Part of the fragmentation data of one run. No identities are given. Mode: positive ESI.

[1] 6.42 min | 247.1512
strong: 124.060
medium: 107.031 120.054 148.063 154.049 165.091
weak: 98.029 125.064 189.092

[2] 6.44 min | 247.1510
strong: 124.060 148.063
medium: 107.030 120.054 154.052 165.090
weak: 83.029 98.030 125.063 172.093

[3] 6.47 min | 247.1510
strong: 124.060
medium: 107.031 120.053 148.063 165.092
weak: 91.021 121.055 125.062 154.049 245.116

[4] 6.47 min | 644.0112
strong: 255.219 283.251
medium: 284.251 285.256 311.286 312.288 640.583
weak: 641.584 642.421 644.011

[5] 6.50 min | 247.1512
strong: 124.060
medium: 107.032 120.053 148.063
weak: 83.028 125.062 154.048 155.052 165.094 189.095

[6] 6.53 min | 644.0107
strong: 283.251
medium: 255.217 256.219 284.251 311.283 312.288 640.585 641.591
weak: 206.873 257.226 285.255 641.383

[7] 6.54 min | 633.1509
strong: 633.151
weak: 223.043 224.050 236.106 283.042 283.250 300.049 355.059 356.062 357.059 360.034 361.023

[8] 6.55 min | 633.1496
strong: 633.151
weak: 206.097 223.048 224.049 225.021 267.981 284.998 285.998 286.999 299.052 300.051 301.051 302.050 355.056 356.059 357.060 358.060 359.019 361.020 371.088 373.087

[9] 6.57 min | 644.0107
strong: 255.219 283.250 284.253 311.285
medium: 256.220 312.283 640.593
weak: 90.946 242.834 641.344 641.597 644.012

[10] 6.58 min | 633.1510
strong: 633.150
weak: 167.029 194.987 223.048 224.047 225.031 266.991 283.035 284.998 286.001 286.993 299.053 300.042 301.049 355.064 356.065 357.059 358.056 360.027 361.019 373.084

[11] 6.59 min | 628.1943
strong: 223.047 284.998 299.051 355.062 356.058
medium: 73.011 224.048 225.027 266.987 268.964 269.233 281.037 283.248 285.999 300.047 357.059 359.019 360.019 371.096 429.087 625.034 625.282 626.577
weak: 149.022 167.032 226.027 227.024 255.215 284.261 286.999 297.071 297.266 303.010 358.059 373.078 542.015

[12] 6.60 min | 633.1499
strong: 633.150
weak: 223.046 224.047 225.036 227.021 284.996 286.000 286.994 299.048 301.046 302.049 355.064 356.060 357.059 358.056 361.015 371.101

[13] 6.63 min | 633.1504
strong: 633.150
weak: 225.023 357.055

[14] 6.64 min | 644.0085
strong: 283.251 311.284 642.422
medium: 255.217 284.255 312.289 640.585 641.590
weak: 226.933 256.220 285.254 644.011

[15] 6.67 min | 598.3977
strong: 598.397
medium: 299.243 596.596
weak: 283.248 311.283 595.374

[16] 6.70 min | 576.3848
strong: 576.383
weak: 575.305 575.401

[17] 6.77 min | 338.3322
strong: 69.035 83.053 93.039 95.055 97.034 97.070 100.045 107.056 109.072 111.052 111.088 114.063 121.073 125.070 135.091 149.109 153.104 303.292 321.304 338.332
medium: 71.050 79.020 81.037 86.028 122.077 123.089 128.079 137.107 139.086 142.099 156.115 163.126 167.120 170.131 177.142 296.319

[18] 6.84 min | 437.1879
strong: 437.188
weak: 229.136 302.106 303.110

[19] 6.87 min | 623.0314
strong: 477.985 540.003 623.031
medium: 331.944 351.952 393.963 413.971 415.967 455.983 475.989 541.007 558.015
weak: 125.964 269.924 287.934 289.930 290.916 291.928 329.947 333.938 352.937 353.946 373.957 395.960 457.977

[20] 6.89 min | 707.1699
strong: 707.170
weak: 107.938 167.033 207.012 223.045 225.035 226.037 282.041 284.803 284.995 287.000 287.996 299.050 300.048 301.042 355.058 356.060 357.058 358.063 359.021 361.011 371.092 373.088 431.081 447.119

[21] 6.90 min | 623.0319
strong: 477.985 540.004 623.031
medium: 331.945 351.949 393.964 413.970 415.966 455.982 475.991 541.006 558.015
weak: 289.931 353.944 373.958 395.961 457.980

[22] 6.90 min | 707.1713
strong: 707.170
weak: 91.024 167.036 223.048 224.048 225.030 239.075 282.037 284.995 285.998 286.995 299.049 300.049 301.048 341.007 355.062 356.060 357.059 358.050 359.015 360.015 361.017 371.095 373.087 374.092 429.078 430.077 431.081 437.183 704.473

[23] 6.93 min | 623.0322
strong: 477.986 540.004 558.015 623.032
medium: 331.944 351.951 393.964 413.970 415.967 455.982 475.990 541.006
weak: 269.923 287.936 289.931 290.914 291.925 329.950 333.939 353.946 395.960 457.979 478.981

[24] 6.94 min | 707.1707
strong: 707.170
weak: 184.052 223.045 225.040 226.030 281.034 285.996 286.999 297.067 299.054 301.052 303.009 343.013 355.064 356.060 357.062 358.059 359.020 359.056 360.016 361.018 362.015 373.085 431.083 705.343 705.477

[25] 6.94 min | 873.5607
strong: 873.560
weak: 510.467 631.331 632.336 645.340 707.161 708.162

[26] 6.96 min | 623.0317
strong: 477.985 540.004 558.014 623.031
medium: 331.944 393.963 413.971 415.966 455.983 475.990 541.008
weak: 125.965 269.924 289.931 290.914 291.926 311.937 329.947 333.939 351.951 353.947 457.981 478.985

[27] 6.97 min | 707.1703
strong: 707.173
medium: 357.061
weak: 225.023 299.056 355.060 361.019 537.481 705.393

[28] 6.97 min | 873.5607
strong: 873.559
weak: 284.804 285.237 342.765 631.333 645.346 810.610

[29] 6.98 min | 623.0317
strong: 477.984 540.003 558.015 623.032
medium: 331.943 351.950 393.964 413.970 415.966 455.984 475.989 541.006
weak: 269.924 287.937 289.930 290.914 353.947 373.955 395.959 457.978

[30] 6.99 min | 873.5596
strong: 873.560
weak: 631.341 632.328 645.338 646.350

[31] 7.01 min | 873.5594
strong: 873.559
medium: 631.333
weak: 645.335

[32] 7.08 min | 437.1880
strong: 437.188
weak: 184.868 361.162 435.222

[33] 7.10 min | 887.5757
strong: 887.575
medium: 645.346
weak: 299.245 300.249 523.476 524.474 631.334 646.346 647.348

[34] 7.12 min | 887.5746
strong: 887.575
medium: 645.346
weak: 299.245 300.252 631.335 632.345 646.350 647.350 659.372

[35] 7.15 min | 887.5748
strong: 887.576
medium: 645.344
weak: 127.011 190.885 299.246 347.082 365.093 524.467 631.329 646.354 659.363 660.370

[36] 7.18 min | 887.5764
strong: 887.575
weak: 145.022 299.246 300.251 631.331 632.334 645.349 646.351 647.354 659.359 660.357

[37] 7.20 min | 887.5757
strong: 887.575
medium: 645.347
weak: 190.882 299.246 523.469 524.476 631.333 646.352 647.351 659.366

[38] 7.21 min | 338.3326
strong: 83.054 86.064 97.070 102.062 109.073 256.249

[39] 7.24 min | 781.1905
strong: 781.189
medium: 355.063 357.057
weak: 73.014 91.026 223.047 224.045 225.038 226.027 281.035 284.993 285.995 287.001 297.071 299.049 300.049 301.047 341.001 342.006 356.060 358.059 359.018 360.028 361.017 371.090 372.095 374.072 376.083 430.088 431.089 714.498 777.556 779.351 779.511

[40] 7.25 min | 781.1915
strong: 781.191
medium: 299.050 355.061 356.061 357.061
weak: 73.012 91.027 149.019 167.032 223.047 224.051 225.044 266.982 268.963 284.997 285.998 286.998 297.071 299.221 300.050 301.050 341.008 343.007 358.064 359.019 360.020 361.015 362.014 371.092 372.089 373.093 429.084 430.085 431.087 505.108 714.481

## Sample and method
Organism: Staphylococcus sp.
MS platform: impact HD
Material: culture extract of skin isolate
Extract: SPE HLB, 100% MeOH elution
Medium: TSB
Setting: human skin isolate
Project: Human Skin Microbiome Isolates
Tags: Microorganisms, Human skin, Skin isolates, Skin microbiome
